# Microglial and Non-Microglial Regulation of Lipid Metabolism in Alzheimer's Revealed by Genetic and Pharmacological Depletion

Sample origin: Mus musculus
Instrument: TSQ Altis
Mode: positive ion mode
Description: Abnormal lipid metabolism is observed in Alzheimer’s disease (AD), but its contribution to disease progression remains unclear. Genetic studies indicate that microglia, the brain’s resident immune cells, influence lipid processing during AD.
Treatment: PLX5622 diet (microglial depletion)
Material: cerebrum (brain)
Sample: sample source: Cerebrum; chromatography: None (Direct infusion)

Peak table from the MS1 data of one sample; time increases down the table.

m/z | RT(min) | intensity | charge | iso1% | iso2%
829.6 | 1.18 | 9.8e5 | - | - | -
979.6 | 1.18 | 2.9e5 | - | - | -
998.4 | 1.18 | 2.2e5 | - | - | -
619.0 | 1.18 | 2.1e5 | - | - | -
927.6 | 1.18 | 2.0e5 | - | - | -
610.7 | 1.18 | 2.0e5 | - | - | -
626.8 | 1.18 | 1.4e5 | - | - | -
879.5 | 1.19 | 5.0e5 | 1 | 57 | -
896.8 | 1.19 | 2.8e5 | - | - | -
666.6 | 1.19 | 2.6e5 | - | - | -
863.8 | 1.19 | 2.5e5 | - | - | -
663.2 | 1.19 | 2.2e5 | - | - | -
920.9 | 1.19 | 2.1e5 | - | - | -
671.1 | 1.19 | 1.8e5 | - | - | -
972.0 | 1.20 | 2.4e5 | - | - | -
907.2 | 1.20 | 2.3e5 | - | - | -
963.9 | 1.20 | 2.3e5 | - | - | -
942.9 | 1.20 | 1.7e5 | - | - | -
898.3 | 1.22 | 3.1e5 | - | - | -
874.6 | 1.22 | 2.6e5 | - | - | -
992.4 | 1.22 | 2.5e5 | - | - | -
957.2 | 1.22 | 2.4e5 | - | - | -
609.8 | 1.22 | 2.4e5 | - | - | -
931.7 | 1.22 | 2.3e5 | - | - | -
980.7 | 1.22 | 2.1e5 | - | - | -
967.9 | 1.22 | 2.1e5 | - | - | -
929.9 | 1.23 | 2.5e5 | - | - | -
924.2 | 1.23 | 2.2e5 | - | - | -
962.3 | 1.23 | 2.0e5 | - | - | -
656.6 | 1.23 | 1.8e5 | - | - | -
688.9 | 1.24 | 3.5e5 | - | - | -
995.4 | 1.24 | 2.4e5 | - | - | -
974.3 | 1.24 | 2.3e5 | - | - | -
885.2 | 1.26 | 2.5e5 | - | - | -
939.3 | 1.26 | 2.0e5 | - | - | -
638.1 | 1.26 | 1.5e5 | - | - | -
728.5 | 1.27 | 8.9e5 | - | - | -
911.0 | 1.27 | 3.1e5 | - | - | -
993.6 | 1.27 | 2.7e5 | - | - | -
827.0 | 1.27 | 2.7e5 | - | - | -
946.3 | 1.27 | 2.5e5 | 1 | 94 | -
906.3 | 1.27 | 2.3e5 | - | - | -
658.3 | 1.27 | 2.2e5 | - | - | -
883.0 | 1.27 | 2.0e5 | - | - | -
625.3 | 1.27 | 1.8e5 | - | - | -
642.0 | 1.27 | 1.3e5 | - | - | -
677.7 | 1.28 | 2.7e5 | - | - | -
967.1 | 1.28 | 2.6e5 | - | - | -
978.8 | 1.28 | 2.3e5 | - | - | -
983.4 | 1.28 | 2.1e5 | - | - | -
665.9 | 1.28 | 1.6e5 | - | - | -
873.0 | 1.28 | 1.5e5 | - | - | -
746.5 | 1.30 | 1.4e6 | - | - | -
750.2 | 1.30 | 9.8e5 | - | - | -
629.3 | 1.30 | 5.6e5 | - | - | -
895.6 | 1.30 | 2.8e5 | - | - | -
919.4 | 1.30 | 2.1e5 | - | - | -
892.0 | 1.30 | 2.1e5 | - | - | -
981.8 | 1.30 | 2.1e5 | - | - | -
995.1 | 1.30 | 2.0e5 | - | - | -
893.3 | 1.30 | 2.0e5 | - | - | -
636.0 | 1.30 | 1.7e5 | - | - | -
896.3 | 1.31 | 3.1e5 | - | - | -
884.2 | 1.31 | 2.9e5 | - | - | -
894.2 | 1.31 | 2.7e5 | - | - | -
936.5 | 1.31 | 2.5e5 | - | - | -
605.7 | 1.31 | 2.5e5 | - | - | -
916.8 | 1.31 | 2.3e5 | - | - | -
997.0 | 1.31 | 2.1e5 | - | - | -
649.9 | 1.31 | 1.9e5 | - | - | -
825.7 | 1.32 | 3.8e5 | - | - | -
945.7 | 1.32 | 2.5e5 | - | - | -
987.5 | 1.32 | 2.3e5 | - | - | -
661.2 | 1.32 | 2.2e5 | - | - | -
602.8 | 1.32 | 1.8e5 | - | - | -
662.9 | 1.34 | 1.9e5 | - | - | -
942.1 | 1.34 | 1.8e5 | - | - | -
609.0 | 1.34 | 1.6e5 | - | - | -
644.2 | 1.34 | 1.1e5 | - | - | -
862.6 | 1.35 | 5.0e5 | - | - | -
853.3 | 1.35 | 3.6e5 | - | - | -
845.4 | 1.35 | 3.0e5 | - | - | -
880.3 | 1.35 | 2.4e5 | - | - | -
889.1 | 1.35 | 2.3e5 | - | - | -
966.3 | 1.35 | 2.1e5 | - | - | -
660.1 | 1.35 | 1.3e5 | - | - | -
686.5 | 1.36 | 2.4e5 | - | - | -
663.5 | 1.36 | 2.3e5 | - | - | -
715.2 | 1.36 | 2.2e5 | - | - | -
946.9 | 1.36 | 2.1e5 | - | - | -
961.0 | 1.36 | 2.0e5 | - | - | -
620.1 | 1.36 | 1.8e5 | - | - | -
608.0 | 1.36 | 1.1e5 | - | - | -
750.5 | 1.38 | 1.5e6 | - | - | -
879.6 | 1.38 | 3.3e5 | - | - | -
718.8 | 1.38 | 2.7e5 | - | - | -
714.0 | 1.38 | 2.2e5 | - | - | -
980.0 | 1.38 | 2.1e5 | - | - | -
901.0 | 1.38 | 2.0e5 | - | - | -
641.8 | 1.38 | 1.9e5 | - | - | -
636.4 | 1.38 | 1.2e5 | - | - | -
932.8 | 1.39 | 2.7e5 | - | - | -
952.3 | 1.39 | 2.4e5 | - | - | -
869.9 | 1.39 | 2.3e5 | - | - | -
969.7 | 1.39 | 2.2e5 | - | - | -
731.1 | 1.40 | 3.9e5 | - | - | -
688.0 | 1.40 | 3.1e5 | - | - | -
860.8 | 1.40 | 3.0e5 | - | - | -
995.5 | 1.40 | 2.5e5 | - | - | -
950.1 | 1.40 | 2.3e5 | - | - | -
928.5 | 1.40 | 2.3e5 | - | - | -
956.5 | 1.40 | 2.0e5 | - | - | -
662.6 | 1.40 | 1.9e5 | - | - | -
886.1 | 1.42 | 2.6e5 | - | - | -
645.8 | 1.42 | 2.5e5 | 1 | 49 | -
895.7 | 1.42 | 2.5e5 | - | - | -
967.5 | 1.42 | 2.0e5 | - | - | -
984.2 | 1.42 | 1.9e5 | - | - | -
984.6 | 1.43 | 2.4e5 | - | - | -
960.6 | 1.43 | 2.1e5 | - | - | -
921.1 | 1.43 | 2.0e5 | - | - | -
828.6 | 1.44 | 8.8e5 | - | - | -
959.1 | 1.44 | 2.2e5 | - | - | -
877.3 | 1.44 | 2.1e5 | - | - | -
925.8 | 1.44 | 2.0e5 | - | - | -
748.9 | 1.46 | 9.4e5 | - | - | -
971.5 | 1.46 | 2.3e5 | - | - | -
621.7 | 1.46 | 2.0e5 | - | - | -
935.2 | 1.46 | 1.9e5 | - | - | -
879.8 | 1.47 | 3.4e5 | - | - | -
976.6 | 1.47 | 2.4e5 | 1 | 88 | -
978.5 | 1.47 | 2.4e5 | 1 | 96 | -
883.0 | 1.47 | 2.3e5 | - | - | -
932.3 | 1.47 | 2.2e5 | - | - | -
639.7 | 1.47 | 2.0e5 | - | - | -
847.8 | 1.48 | 3.9e5 | - | - | -
729.6 | 1.48 | 3.9e5 | - | - | -
677.5 | 1.48 | 2.7e5 | - | - | -
924.4 | 1.48 | 2.4e5 | - | - | -
910.5 | 1.48 | 2.4e5 | - | - | -
985.0 | 1.48 | 2.3e5 | - | - | -
857.3 | 1.48 | 2.2e5 | - | - | -
624.1 | 1.48 | 1.9e5 | - | - | -
625.8 | 1.48 | 1.2e5 | - | - | -
603.4 | 1.50 | 2.8e5 | - | - | -
927.4 | 1.50 | 2.4e5 | - | - | -
873.3 | 1.50 | 2.1e5 | - | - | -
965.8 | 1.50 | 2.0e5 | - | - | -
954.7 | 1.50 | 2.0e5 | - | - | -
941.2 | 1.50 | 2.0e5 | - | - | -
989.7 | 1.50 | 1.7e5 | - | - | -
750.9 | 1.51 | 5.3e5 | - | - | -
888.9 | 1.51 | 2.6e5 | - | - | -
944.0 | 1.51 | 2.5e5 | - | - | -
953.8 | 1.51 | 1.9e5 | - | - | -
649.5 | 1.51 | 1.8e5 | - | - | -
611.8 | 1.51 | 1.3e5 | - | - | -
720.0 | 1.52 | 2.7e5 | - | - | -
869.3 | 1.52 | 2.6e5 | - | - | -
986.7 | 1.52 | 2.4e5 | - | - | -
922.5 | 1.52 | 2.4e5 | - | - | -
948.0 | 1.52 | 2.3e5 | - | - | -
938.9 | 1.52 | 2.3e5 | - | - | -
615.5 | 1.52 | 2.2e5 | - | - | -
888.0 | 1.52 | 2.2e5 | - | - | -
687.2 | 1.52 | 2.2e5 | - | - | -
961.0 | 1.52 | 2.1e5 | - | - | -
702.9 | 1.52 | 1.6e5 | - | - | -
956.6 | 1.54 | 2.6e5 | - | - | -
988.8 | 1.54 | 2.4e5 | - | - | -
934.3 | 1.54 | 2.4e5 | - | - | -
918.2 | 1.54 | 2.3e5 | - | - | -
905.1 | 1.54 | 2.2e5 | - | - | -
994.9 | 1.54 | 2.1e5 | - | - | -
867.6 | 1.54 | 2.1e5 | - | - | -
863.3 | 1.54 | 1.6e5 | - | - | -
637.8 | 1.54 | 1.4e5 | - | - | -
650.0 | 1.54 | 1.2e5 | - | - | -
970.9 | 1.55 | 2.8e5 | - | - | -
878.1 | 1.55 | 2.7e5 | - | - | -
968.3 | 1.55 | 2.5e5 | - | - | -
955.6 | 1.55 | 2.4e5 | - | - | -
964.2 | 1.55 | 2.1e5 | - | - | -
952.0 | 1.55 | 2.0e5 | - | - | -
883.9 | 1.55 | 1.6e5 | - | - | -
655.5 | 1.56 | 2.4e5 | - | - | -
633.1 | 1.56 | 2.4e5 | - | - | -
825.9 | 1.56 | 2.3e5 | - | - | -
987.9 | 1.56 | 2.1e5 | - | - | -
721.7 | 1.56 | 2.0e5 | - | - | -
960.2 | 1.56 | 1.9e5 | - | - | -
656.2 | 1.56 | 1.8e5 | - | - | -
664.8 | 1.56 | 1.6e5 | - | - | -
636.7 | 1.56 | 1.5e5 | - | - | -
617.7 | 1.56 | 1.2e5 | - | - | -
936.9 | 1.58 | 2.7e5 | - | - | -
996.2 | 1.58 | 2.4e5 | - | - | -
919.3 | 1.58 | 2.1e5 | - | - | -
952.8 | 1.58 | 2.0e5 | - | - | -
979.5 | 1.58 | 2.0e5 | - | - | -
